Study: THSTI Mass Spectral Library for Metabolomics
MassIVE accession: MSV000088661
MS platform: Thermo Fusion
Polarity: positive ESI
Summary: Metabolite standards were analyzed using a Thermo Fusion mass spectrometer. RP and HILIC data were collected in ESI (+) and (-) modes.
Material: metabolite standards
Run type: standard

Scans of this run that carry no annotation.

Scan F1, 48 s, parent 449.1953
mass/charge	I
127.059	100
132.063	167
150.075	57
210.095	322
228.105	999
246.118	103

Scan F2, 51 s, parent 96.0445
mass/charge	I
50.972	586
96.045	999

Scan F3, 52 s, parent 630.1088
mass/charge	I
199.977	185
201.993	49
220.003	285
229.989	122
253.987	280
263.993	224
271.999	96
306.003	375
318.003	385
348.050	267
364.009	999
365.013	61
394.055	238

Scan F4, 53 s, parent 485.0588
mass/charge	I
122.135	162
137.109	145
200.986	166
307.013	307
333.030	999
349.749	165
361.024	234
364.123	167
387.045	195
387.077	192

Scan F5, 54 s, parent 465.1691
mass/charge	I
63.010	58
75.067	65
175.862	62
226.070	129
239.080	60
244.082	999
293.309	59
336.741	66

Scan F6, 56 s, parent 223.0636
mass/charge	I
52.217	107
61.262	101
62.500	93
75.015	105
83.136	95
135.528	99
173.520	999
173.529	310
209.012	212

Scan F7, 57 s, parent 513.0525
mass/charge	I
187.004	46
214.997	397
233.008	999
240.031	151
251.019	207
258.039	229
284.021	137
302.029	231
373.033	118

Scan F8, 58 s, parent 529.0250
mass/charge	I
158.986	67
159.022	54
183.982	62
184.966	167
185.002	152
209.997	40
211.976	67
228.007	470
237.992	49
253.986	335
256.002	388
274.014	133
278.983	136
281.982	51
283.998	40
285.978	50
299.010	156
299.991	999
324.989	208
370.995	152

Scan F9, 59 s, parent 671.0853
mass/charge	I
56.956	52
66.927	57
116.983	66
214.999	416
233.008	999
234.150	69
240.031	250
251.020	119
258.042	410
276.053	67
284.020	141
302.030	459
308.278	61
355.022	106
371.059	70
373.030	780
387.016	83
387.046	77
607.907	70
610.120	61

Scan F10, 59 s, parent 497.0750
mass/charge	I
71.018	83
173.103	78
196.058	161
214.068	108
231.293	100
240.048	129
242.064	176
243.048	111
268.043	154
286.053	999
386.962	102
386.993	101
387.021	99
463.807	88

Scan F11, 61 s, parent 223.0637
mass/charge	I
51.755	143
58.463	148
67.367	135
68.191	156
77.584	162
80.607	158
85.829	138
92.394	156
94.766	161
124.538	189
173.517	334
173.526	999
209.013	310

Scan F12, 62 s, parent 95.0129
mass/charge	I
95.014	999
95.050	130
95.061	765
95.086	91

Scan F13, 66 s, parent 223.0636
mass/charge	I
87.961	823
90.948	999
91.956	594
111.133	564
123.076	519
152.180	518
209.013	858

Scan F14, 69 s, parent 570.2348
mass/charge	I
71.950	225
81.093	201
85.920	223
122.889	235
127.066	254
141.055	209
222.083	760
268.088	999
285.201	236
313.947	241
369.900	247
395.415	254

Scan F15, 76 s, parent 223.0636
mass/charge	I
82.022	257
105.985	254
131.988	324
172.173	253
187.797	289
204.049	241
209.013	999
220.891	277

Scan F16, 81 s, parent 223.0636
mass/charge	I
69.046	236
81.924	233
85.006	221
101.118	234
103.858	197
126.960	256
150.992	247
209.013	999

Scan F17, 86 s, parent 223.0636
mass/charge	I
54.061	195
66.091	209
98.864	216
110.889	226
143.836	202
145.156	201
196.118	211
209.013	999
211.096	193

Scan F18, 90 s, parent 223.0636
mass/charge	I
62.515	169
67.474	186
173.518	999
173.528	862
187.605	225
209.014	720

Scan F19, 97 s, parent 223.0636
mass/charge	I
63.885	202
91.890	236
176.981	230
199.877	248
209.013	999

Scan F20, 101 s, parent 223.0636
mass/charge	I
56.932	247
149.024	271
178.809	258
187.955	279
191.932	286
200.019	255
209.013	999

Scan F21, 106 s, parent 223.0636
mass/charge	I
67.968	568
70.962	598
89.986	642
209.013	999

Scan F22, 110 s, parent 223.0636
mass/charge	I
54.021	381
70.986	453
110.004	392
209.013	999
212.792	413

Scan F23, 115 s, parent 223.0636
mass/charge	I
64.995	452
96.891	451
162.922	441
187.859	447
209.013	999

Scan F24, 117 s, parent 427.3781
mass/charge	I
52.064	524
58.085	498
63.027	534
73.091	567
96.939	555
203.261	619
211.837	530
381.755	555
387.186	686
387.275	866
387.304	999
415.939	518

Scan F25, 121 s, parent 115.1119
mass/charge	I
57.976	54
61.927	58
73.018	55
90.948	381
91.058	999
95.016	88
96.996	108

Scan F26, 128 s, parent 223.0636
mass/charge	I
90.079	672
92.106	632
109.993	689
149.024	890
209.013	999

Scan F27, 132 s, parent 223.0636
mass/charge	I
85.917	274
107.031	336
117.907	279
133.065	272
149.024	340
192.966	299
200.849	280
201.959	299
209.013	999

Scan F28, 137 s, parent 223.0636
mass/charge	I
55.002	226
123.148	243
136.024	203
164.973	230
204.760	238
209.013	999

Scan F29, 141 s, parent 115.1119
mass/charge	I
90.948	350
91.058	999
96.996	144
108.959	76

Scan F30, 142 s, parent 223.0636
mass/charge	I
54.717	202
62.459	166
65.823	220
67.080	180
81.469	195
87.303	201
90.268	188
105.179	212
115.607	179
173.523	999
209.013	481
